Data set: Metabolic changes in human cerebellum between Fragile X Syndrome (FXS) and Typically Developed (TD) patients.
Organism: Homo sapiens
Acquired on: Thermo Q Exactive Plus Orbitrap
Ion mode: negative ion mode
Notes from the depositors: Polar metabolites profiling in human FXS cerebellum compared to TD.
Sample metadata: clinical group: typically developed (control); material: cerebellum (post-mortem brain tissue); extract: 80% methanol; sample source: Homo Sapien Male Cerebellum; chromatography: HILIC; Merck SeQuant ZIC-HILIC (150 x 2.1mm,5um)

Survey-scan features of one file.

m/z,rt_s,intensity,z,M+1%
92.024,693,3.7e4,-,-
285.155,693,3.5e4,-,-
116.932,693,3.3e4,-,-
121.051,693,3.1e4,-,-
107.049,693,2.6e4,-,-
134.894,694,2.1e5,-,-
143.070,694,1.5e5,-,-
116.923,694,2.8e4,-,-
159.128,694,2.4e4,-,-
78.958,696,1.9e5,-,-
100.984,696,1.8e5,-,-
101.060,696,1.7e5,-,-
99.007,697,3.0e4,-,-
219.992,697,2.7e4,-,-
131.034,699,4.6e4,-,-
129.055,700,1.8e5,-,-
116.930,700,7.1e4,1,13
109.941,700,3.0e4,-,-
136.891,702,9.9e4,-,-
135.894,703,3.7e4,-,-
114.055,703,2.8e4,-,-
146.965,704,1.9e5,-,-
87.044,704,1.2e5,-,-
110.024,704,2.9e4,-,-
80.964,706,2.3e5,-,-
145.051,706,1.7e5,-,-
92.928,706,1.6e5,-,-
122.035,706,1.0e5,-,-
131.035,706,1.0e5,-,-
91.029,706,9.3e4,-,-
92.024,706,8.2e4,-,-
163.062,706,7.3e4,-,-
175.062,706,6.7e4,-,-
121.051,706,6.5e4,-,-
82.029,706,6.4e4,-,-
186.078,706,5.6e4,-,-
124.051,706,5.3e4,-,-
118.040,706,5.0e4,-,-
108.019,706,4.9e4,-,-
133.051,706,4.7e4,-,-
